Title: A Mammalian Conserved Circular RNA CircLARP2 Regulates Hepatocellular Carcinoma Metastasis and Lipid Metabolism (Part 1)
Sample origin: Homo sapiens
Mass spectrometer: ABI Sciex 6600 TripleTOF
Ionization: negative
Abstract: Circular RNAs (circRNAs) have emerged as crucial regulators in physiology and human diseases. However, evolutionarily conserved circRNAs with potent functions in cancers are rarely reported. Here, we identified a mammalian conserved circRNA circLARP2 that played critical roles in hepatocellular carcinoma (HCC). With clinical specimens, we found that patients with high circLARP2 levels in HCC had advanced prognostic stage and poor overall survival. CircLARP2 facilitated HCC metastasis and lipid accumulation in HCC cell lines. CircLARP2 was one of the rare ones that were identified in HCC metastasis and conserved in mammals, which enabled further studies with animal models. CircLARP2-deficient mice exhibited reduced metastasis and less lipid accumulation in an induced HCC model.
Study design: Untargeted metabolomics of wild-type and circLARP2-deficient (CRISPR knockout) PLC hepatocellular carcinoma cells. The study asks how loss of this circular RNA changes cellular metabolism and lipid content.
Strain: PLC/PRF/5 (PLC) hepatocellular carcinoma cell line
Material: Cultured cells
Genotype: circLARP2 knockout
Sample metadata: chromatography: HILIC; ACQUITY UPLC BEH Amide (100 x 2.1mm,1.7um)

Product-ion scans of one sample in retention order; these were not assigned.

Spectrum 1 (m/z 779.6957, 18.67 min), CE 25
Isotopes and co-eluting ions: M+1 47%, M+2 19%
97.7507|48
180.7462|58
190.4402|45
216.0907|100
445.7012|51

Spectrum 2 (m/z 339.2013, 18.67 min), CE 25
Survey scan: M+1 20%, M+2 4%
140.0899|2
151.0769|2
158.9265|2
216.9925|2
339.2010|100

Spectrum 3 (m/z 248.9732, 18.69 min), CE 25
112.9849|100
180.9729|2
248.9740|59

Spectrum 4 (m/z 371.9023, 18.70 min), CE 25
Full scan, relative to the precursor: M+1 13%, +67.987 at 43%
215.1583|45
233.4211|23
235.9282|100

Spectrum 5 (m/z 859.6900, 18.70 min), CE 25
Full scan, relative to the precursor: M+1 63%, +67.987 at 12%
112.1245|14
118.0891|14
166.8233|13
168.0417|17
281.2514|16
404.4415|16
479.5038|14
569.3541|15
778.8492|13
799.6723|100

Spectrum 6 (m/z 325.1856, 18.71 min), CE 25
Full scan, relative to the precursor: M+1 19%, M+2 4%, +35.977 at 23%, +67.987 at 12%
104.9528|2
144.9036|2
189.0084|2
240.0287|1
284.8105|1
325.1855|100

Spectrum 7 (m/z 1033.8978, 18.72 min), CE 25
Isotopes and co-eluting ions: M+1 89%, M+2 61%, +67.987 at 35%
89.2363|86
92.0164|83
92.7990|79
125.0642|89
131.8836|100
188.3494|92
194.4576|83
215.6118|86
246.6649|89
277.3755|87

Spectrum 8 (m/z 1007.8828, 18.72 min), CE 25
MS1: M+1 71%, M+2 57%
91.8742|71
227.9515|80
301.9517|100
781.6836|91

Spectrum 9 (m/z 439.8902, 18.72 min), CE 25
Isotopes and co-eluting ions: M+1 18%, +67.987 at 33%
112.9849|34
217.8199|24
235.9268|100
297.5870|31

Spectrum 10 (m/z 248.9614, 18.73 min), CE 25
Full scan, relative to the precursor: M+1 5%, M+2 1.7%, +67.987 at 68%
112.9849|100
180.9738|2

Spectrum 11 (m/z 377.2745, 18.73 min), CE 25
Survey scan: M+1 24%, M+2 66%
77.4802|24
104.9531|100
169.8393|24
231.7197|23
249.8534|25
272.4916|24

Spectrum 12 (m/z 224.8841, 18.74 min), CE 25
89.0237|80
112.9849|15
123.9017|33
131.0121|11
141.9121|51
156.8943|13
157.0118|100
157.0509|16
157.0867|17
214.3302|21

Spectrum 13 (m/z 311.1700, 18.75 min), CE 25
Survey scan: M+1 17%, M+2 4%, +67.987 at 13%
146.9609|5
174.9559|58
216.1630|2
242.9437|2
311.1697|100

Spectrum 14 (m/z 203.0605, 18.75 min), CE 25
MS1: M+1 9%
114.9381|24
115.9204|9
116.9390|8
118.9661|14
156.9993|8
160.8927|22
161.0129|100
161.8928|4
201.0449|4
203.0605|29

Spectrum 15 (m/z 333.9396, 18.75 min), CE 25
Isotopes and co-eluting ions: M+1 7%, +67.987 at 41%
112.9850|8
129.9752|100
197.9626|5
208.1612|5

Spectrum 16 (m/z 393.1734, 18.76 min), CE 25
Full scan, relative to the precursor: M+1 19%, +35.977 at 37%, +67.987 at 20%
182.0580|7
188.8941|11
189.0077|17
301.9509|14
325.1856|100

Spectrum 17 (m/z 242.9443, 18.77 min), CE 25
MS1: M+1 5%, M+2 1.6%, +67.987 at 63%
146.9607|25
174.9559|100

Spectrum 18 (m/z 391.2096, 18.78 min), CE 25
102.9563|100
106.9238|24
112.9852|86
119.9471|25
202.9300|35
255.2352|34
323.2220|62

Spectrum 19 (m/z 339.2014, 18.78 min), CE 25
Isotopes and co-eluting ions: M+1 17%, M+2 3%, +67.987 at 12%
102.9558|2
112.9842|1
165.0100|1
203.9363|4
339.2010|100

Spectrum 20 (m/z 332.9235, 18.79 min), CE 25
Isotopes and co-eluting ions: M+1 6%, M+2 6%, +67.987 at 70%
112.9849|100
180.9732|7
196.8875|4
216.1867|5
265.1486|27

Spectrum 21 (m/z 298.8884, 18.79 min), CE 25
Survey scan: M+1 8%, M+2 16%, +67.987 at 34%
94.9242|100
102.9559|27
104.9530|32
147.1098|8
162.9117|11
164.1682|9
216.0945|17
239.0407|18
252.9986|26

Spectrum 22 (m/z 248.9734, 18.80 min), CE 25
112.9849|100
180.9732|2
248.9740|58

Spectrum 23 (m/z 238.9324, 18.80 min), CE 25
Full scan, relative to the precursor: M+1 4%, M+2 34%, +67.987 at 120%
102.9561|100
112.9848|6
170.9431|2
171.0650|2
195.1393|3

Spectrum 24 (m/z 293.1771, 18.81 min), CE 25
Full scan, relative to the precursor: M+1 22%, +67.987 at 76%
89.0236|54
156.8958|8
157.0115|56
213.9957|10
214.0155|7
220.1475|14
221.1548|65
224.9909|6
236.1059|100
293.1786|59

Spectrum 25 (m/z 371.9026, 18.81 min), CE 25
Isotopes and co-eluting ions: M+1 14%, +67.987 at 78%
103.9192|32
145.9308|20
218.1674|21
235.9269|100

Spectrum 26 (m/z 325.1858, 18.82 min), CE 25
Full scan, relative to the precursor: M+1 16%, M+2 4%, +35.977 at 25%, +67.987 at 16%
104.9533|2
121.9430|1
144.9024|1
189.0078|4
215.9909|1
222.1236|1
325.1855|100

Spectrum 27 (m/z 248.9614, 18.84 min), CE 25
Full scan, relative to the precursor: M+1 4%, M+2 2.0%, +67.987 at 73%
112.9849|100
180.9727|2

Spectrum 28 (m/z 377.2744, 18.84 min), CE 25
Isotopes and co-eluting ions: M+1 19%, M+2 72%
77.3845|22
93.8960|20
104.9529|100
114.4285|22
131.2162|24
217.4339|22
258.8614|21

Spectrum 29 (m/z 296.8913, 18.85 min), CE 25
92.9272|100
102.9564|62
160.9756|11
198.0228|10

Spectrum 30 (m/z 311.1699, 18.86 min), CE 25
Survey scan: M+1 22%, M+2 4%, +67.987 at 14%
146.9604|4
174.9560|56
311.1698|100

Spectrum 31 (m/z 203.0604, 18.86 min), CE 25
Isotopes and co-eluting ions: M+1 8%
114.9380|29
115.9203|6
116.9286|4
118.9655|12
156.9987|7
158.9971|6
160.8928|16
161.0129|100
164.2036|4
203.0602|33

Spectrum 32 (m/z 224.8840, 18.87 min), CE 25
89.0237|92
112.9851|23
123.9013|28
131.0112|11
141.9121|49
157.0115|100
157.0501|19
157.0865|18
203.0865|9
214.5527|24

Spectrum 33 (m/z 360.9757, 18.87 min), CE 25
79.9851|12
89.0238|23
112.9848|19
155.0808|14
157.0117|100
204.2056|18
221.1554|52
236.1058|77
293.1786|55
301.9039|16

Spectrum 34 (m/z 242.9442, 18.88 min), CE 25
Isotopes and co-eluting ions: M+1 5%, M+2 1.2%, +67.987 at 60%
146.9609|28
174.9559|100

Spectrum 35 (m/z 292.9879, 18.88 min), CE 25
89.0236|55
108.9056|6
157.0115|52
158.8029|6
212.7785|6
220.1478|16
221.1549|69
236.1060|100

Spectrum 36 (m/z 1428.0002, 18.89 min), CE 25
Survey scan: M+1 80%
143.0435|35
152.9949|58
169.1526|34
210.9908|36
249.8772|36
281.2506|100
348.1276|35
406.1041|38
709.0638|39
1359.6288|48

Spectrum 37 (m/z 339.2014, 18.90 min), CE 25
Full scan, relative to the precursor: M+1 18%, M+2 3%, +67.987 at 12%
112.9851|2
126.9047|2
126.9222|2
159.9457|2
203.9352|3
339.2010|100

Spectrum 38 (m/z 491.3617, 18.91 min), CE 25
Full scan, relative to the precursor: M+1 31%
85.1337|58
94.3044|57
95.5945|59
119.7923|56
214.5751|100
214.5938|99
228.1902|68
290.9438|64
301.9040|83
316.5511|66

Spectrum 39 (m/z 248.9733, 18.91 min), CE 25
112.9849|100
180.9731|2
248.9740|53

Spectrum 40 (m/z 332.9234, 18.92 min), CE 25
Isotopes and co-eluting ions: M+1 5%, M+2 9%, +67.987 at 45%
112.9850|100
140.9857|5
149.1719|5
159.0889|5
180.9728|10
190.8136|5
265.1480|21

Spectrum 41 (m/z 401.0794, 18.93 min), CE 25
112.9851|100
145.0754|13
147.9424|12
205.0280|15
331.1128|43
357.0920|29

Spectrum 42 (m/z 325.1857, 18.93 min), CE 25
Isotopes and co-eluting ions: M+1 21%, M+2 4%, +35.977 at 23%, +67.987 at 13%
104.9529|1
114.9655|1
144.9034|1
189.0078|2
215.9905|2
301.7910|1
325.1855|100

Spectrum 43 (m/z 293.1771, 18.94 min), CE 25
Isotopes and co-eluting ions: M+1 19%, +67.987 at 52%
89.0236|52
157.0116|55
215.2484|13
220.1480|13
221.1549|63
236.1059|100
263.1631|6
267.8541|6
293.1786|60

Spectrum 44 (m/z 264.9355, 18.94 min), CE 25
96.9591|9
112.9850|100
129.0539|5
175.1352|5
215.2026|11
235.2822|5

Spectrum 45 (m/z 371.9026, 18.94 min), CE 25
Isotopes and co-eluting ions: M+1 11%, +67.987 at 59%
75.9831|27
77.2383|26
126.3661|29
216.3365|37
216.3557|29
235.9263|100

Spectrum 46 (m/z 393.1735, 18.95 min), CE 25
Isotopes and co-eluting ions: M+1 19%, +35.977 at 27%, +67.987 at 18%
182.1846|10
188.8935|17
189.0084|16
262.0252|10
325.1850|100

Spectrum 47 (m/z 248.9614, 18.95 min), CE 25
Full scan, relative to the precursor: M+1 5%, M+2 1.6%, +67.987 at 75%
112.9849|100

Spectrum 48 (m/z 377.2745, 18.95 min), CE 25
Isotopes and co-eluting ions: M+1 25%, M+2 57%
104.9533|100
120.9217|17
215.1593|25
215.1782|18
232.0590|20

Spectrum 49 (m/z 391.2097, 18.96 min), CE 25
102.9561|90
112.9850|100
130.0692|27
144.9223|23
202.9290|62
213.9257|81
229.0359|23
323.2212|44

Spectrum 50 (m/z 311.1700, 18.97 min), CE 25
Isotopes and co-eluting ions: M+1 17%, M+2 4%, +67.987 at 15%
146.9606|5
174.9560|51
216.1625|1
242.9437|2
311.1698|100

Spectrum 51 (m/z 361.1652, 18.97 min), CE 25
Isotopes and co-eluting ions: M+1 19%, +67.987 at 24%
89.0235|19
157.0113|96
217.9285|14
220.1476|12
221.1552|53
224.9944|10
236.1061|100
293.1761|71
361.1678|21

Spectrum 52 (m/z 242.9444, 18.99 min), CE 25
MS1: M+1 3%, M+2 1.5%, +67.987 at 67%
122.8939|2
146.9608|26
174.9559|100

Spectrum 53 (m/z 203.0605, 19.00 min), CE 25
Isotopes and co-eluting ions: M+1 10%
99.9251|7
114.9379|24
115.9201|9
116.9392|7
146.9611|6
156.9989|6
160.8928|30
161.0130|100
191.8914|5
203.0607|28

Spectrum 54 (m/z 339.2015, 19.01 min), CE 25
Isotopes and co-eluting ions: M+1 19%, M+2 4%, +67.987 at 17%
80.1058|1
112.9847|2
114.9375|1
203.9376|2
212.0576|1
216.2424|1
271.2271|2
339.2011|100

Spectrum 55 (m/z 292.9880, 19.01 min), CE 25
89.0237|47
156.8954|7
157.0115|53
166.9228|5
220.1469|18
221.1552|69
236.1060|100

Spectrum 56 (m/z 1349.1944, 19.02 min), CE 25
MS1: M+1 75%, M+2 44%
80.7326|68
86.6164|72
88.7229|75
91.6242|61
92.6668|63
112.2915|74
120.6430|78
178.5591|82
197.8396|77
217.6747|100

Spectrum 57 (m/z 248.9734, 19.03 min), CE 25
112.9849|100
248.9740|59

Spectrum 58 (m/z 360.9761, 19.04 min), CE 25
81.9118|8
89.0238|35
112.9850|22
157.0117|100
170.9190|10
221.1549|52
236.1054|85
293.1772|68
307.1726|10

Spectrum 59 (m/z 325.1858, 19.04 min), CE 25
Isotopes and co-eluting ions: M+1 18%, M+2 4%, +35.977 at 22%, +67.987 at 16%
102.9563|1
104.9532|3
111.1165|1
112.9846|1
121.9431|2
144.9034|1
189.0077|3
215.9947|1
325.1857|100

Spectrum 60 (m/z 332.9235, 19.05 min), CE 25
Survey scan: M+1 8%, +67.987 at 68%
112.9850|100
180.9728|7
210.2110|3
215.2449|6
215.2653|3
262.8992|3
265.1485|21

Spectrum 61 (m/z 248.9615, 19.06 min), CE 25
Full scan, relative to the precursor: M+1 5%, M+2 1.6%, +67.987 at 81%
112.9849|100

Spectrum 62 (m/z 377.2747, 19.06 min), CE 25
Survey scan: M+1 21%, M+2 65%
104.9531|100
112.9851|29
147.1156|10
157.0112|8
172.9411|20
215.2024|21
240.9287|15
301.9033|10

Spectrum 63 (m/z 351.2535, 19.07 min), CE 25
102.9562|9
146.9651|19
146.9828|29
157.0118|9
221.1552|12
236.1062|21
283.2653|100
293.1762|14
351.2543|55

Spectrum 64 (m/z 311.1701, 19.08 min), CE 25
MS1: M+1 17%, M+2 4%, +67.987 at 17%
92.9274|2
146.9603|4
174.9559|47
216.1767|1
242.9432|2
311.1698|100

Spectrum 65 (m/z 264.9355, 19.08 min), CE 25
96.9591|11
112.9850|100
195.2370|4

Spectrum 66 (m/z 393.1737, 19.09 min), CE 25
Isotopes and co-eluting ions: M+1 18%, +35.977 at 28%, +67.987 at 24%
104.9526|10
143.0212|9
189.0086|15
215.1325|20
301.9504|10
325.1857|100
355.3207|7

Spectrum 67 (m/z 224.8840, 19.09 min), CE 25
89.0237|75
112.9850|9
113.0601|9
123.9016|28
141.9124|46
156.8955|23
157.0116|100
157.0508|16
157.0872|14
167.0323|12

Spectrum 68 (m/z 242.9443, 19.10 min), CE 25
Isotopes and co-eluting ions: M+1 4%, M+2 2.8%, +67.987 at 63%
122.8938|3
146.9607|24
174.9560|100

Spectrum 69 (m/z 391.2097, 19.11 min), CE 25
102.9564|100
112.9853|98
119.9466|32
202.9299|58
217.8353|31
255.2324|27
323.2218|64

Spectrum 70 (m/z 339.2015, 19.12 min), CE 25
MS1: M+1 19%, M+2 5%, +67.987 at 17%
102.9561|1
108.9681|1
203.9365|2
216.7888|1
311.6764|1
339.2011|100

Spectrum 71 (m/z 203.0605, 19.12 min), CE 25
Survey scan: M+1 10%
114.9380|38
115.9208|8
116.9394|5
118.9663|10
157.0002|9
158.8918|6
158.9292|5
160.8930|28
161.0131|100
203.0604|38

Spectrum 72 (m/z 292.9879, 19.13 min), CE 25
89.0237|45
102.9809|6
156.8958|10
157.0113|55
182.0584|5
214.8978|9
214.9186|7
220.1481|18
221.1553|79
236.1061|100

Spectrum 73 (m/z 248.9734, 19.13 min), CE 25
112.9850|100
180.9730|2
248.9741|55

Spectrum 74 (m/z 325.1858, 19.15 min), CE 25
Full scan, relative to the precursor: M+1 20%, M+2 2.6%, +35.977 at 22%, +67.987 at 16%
104.9529|3
119.9462|1
121.9433|1
163.1734|1
186.9924|1
189.0081|3
215.9844|1
216.0058|1
265.1508|1
325.1856|100

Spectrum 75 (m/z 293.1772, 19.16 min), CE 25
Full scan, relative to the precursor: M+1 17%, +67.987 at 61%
89.0237|50
156.8952|8
157.0117|53
219.8292|5
220.1477|17
221.1552|66
236.1058|100
293.1790|60

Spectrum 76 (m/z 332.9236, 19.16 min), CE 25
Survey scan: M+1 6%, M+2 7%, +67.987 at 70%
112.9849|100
180.9730|10
217.8433|5
265.1488|26

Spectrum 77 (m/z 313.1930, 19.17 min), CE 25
92.9270|100
94.9242|41
102.9562|69
119.9464|76
243.2812|31
255.2331|52

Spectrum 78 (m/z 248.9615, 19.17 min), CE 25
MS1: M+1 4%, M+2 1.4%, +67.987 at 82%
112.9849|100
180.9729|3

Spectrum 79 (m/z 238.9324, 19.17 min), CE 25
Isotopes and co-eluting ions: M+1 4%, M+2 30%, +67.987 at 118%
102.9561|100
112.9850|8
170.9441|2
195.1397|2

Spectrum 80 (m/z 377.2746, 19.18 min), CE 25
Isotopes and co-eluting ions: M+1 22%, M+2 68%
89.0226|9
89.9752|9
102.9565|12
104.9533|100
112.8709|10
112.9852|20
134.9885|10
157.0114|15
217.9954|12
240.9296|12

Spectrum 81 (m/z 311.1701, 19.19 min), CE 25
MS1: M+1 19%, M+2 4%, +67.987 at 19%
92.9276|2
146.9604|4
174.9559|42
242.9434|2
311.1697|100

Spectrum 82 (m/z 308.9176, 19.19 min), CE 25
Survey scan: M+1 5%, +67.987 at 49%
102.9561|5
104.9531|100
112.9848|14
161.9532|3
172.9409|5
216.1630|3
217.0150|3
241.2189|3

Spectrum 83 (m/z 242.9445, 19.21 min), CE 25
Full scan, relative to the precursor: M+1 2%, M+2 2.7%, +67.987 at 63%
122.8936|5
146.9608|24
148.9568|2
174.9559|100
189.0089|3

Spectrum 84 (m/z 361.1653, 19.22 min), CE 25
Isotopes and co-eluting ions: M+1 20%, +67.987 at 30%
89.0235|32
112.9849|14
156.8947|8
157.0116|100
213.7551|15
221.1549|51
224.9991|9
236.1060|93
261.1073|9
293.1773|59

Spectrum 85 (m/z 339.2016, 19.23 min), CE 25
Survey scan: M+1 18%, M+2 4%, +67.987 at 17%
91.9841|1
112.9841|1
119.9460|2
203.9368|3
216.8025|1
297.2012|1
303.9400|1
339.2011|100

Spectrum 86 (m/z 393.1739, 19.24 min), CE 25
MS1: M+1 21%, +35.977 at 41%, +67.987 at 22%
102.9567|12
104.9532|22
112.9848|9
188.8943|9
189.0085|20
299.7686|7
325.1861|100

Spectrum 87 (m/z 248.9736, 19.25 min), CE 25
112.9849|100
180.9727|2
248.9740|67

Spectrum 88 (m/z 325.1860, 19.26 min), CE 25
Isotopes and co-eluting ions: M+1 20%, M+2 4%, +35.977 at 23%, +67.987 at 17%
94.9242|1
102.9560|1
104.9533|4
112.9846|1
121.9433|2
129.9752|1
144.9034|1
189.0076|3
265.1483|1
325.1856|100

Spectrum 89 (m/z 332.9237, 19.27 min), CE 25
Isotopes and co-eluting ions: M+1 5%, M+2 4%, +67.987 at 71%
87.0395|3
94.9244|5
112.9849|100
180.9729|8
248.8423|3
265.1483|23

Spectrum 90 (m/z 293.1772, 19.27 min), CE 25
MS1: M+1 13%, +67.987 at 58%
89.0235|50
92.9276|5
156.8952|11
157.0115|68
208.0650|6
220.1477|17
221.1555|62
236.1058|100
250.9437|6
293.1793|62

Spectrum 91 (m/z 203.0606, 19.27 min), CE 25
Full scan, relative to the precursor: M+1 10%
99.9252|11
114.9384|23
115.9202|10
116.9392|10
118.9657|8
145.0499|8
156.9990|8
160.8928|42
161.0130|100
203.0603|31

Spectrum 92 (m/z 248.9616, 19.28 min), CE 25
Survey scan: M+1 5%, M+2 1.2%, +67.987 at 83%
112.9849|100

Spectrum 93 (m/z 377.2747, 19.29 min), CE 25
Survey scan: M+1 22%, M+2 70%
89.0234|9
104.9531|100
112.9848|20
172.9416|11
240.9289|14
309.1779|9

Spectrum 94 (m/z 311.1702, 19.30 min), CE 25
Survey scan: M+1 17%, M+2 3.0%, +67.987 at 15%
92.9271|3
102.9559|1
146.9605|3
174.9560|36
216.1776|1
242.9440|1
311.1699|100

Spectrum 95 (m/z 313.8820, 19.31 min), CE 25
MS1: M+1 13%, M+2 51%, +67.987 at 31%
92.9279|7
99.0501|7
119.9463|100
153.9666|6
173.1515|6
201.9949|8

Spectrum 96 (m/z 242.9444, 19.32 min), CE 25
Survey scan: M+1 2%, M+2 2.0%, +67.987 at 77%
92.9273|2
122.8937|4
146.9608|27
174.9559|100
214.0110|3

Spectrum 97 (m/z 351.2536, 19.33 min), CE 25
102.9562|17
146.9657|46
146.9826|58
157.0108|13
221.1547|19
236.1063|39
283.2661|100
293.1791|17
333.0025|18
351.2541|53

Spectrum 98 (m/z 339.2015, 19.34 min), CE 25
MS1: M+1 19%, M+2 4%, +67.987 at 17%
102.9559|1
107.9341|1
119.9458|2
151.9364|1
159.9463|1
203.9369|2
339.2012|100

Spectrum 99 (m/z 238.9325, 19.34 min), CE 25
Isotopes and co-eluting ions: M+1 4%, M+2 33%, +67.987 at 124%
102.9561|100
112.9849|9
170.9445|2

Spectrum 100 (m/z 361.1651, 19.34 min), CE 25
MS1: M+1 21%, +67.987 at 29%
89.0237|30
92.9267|8
112.9848|19
157.0116|100
221.1559|40
236.1059|98
293.1772|54
361.1646|23
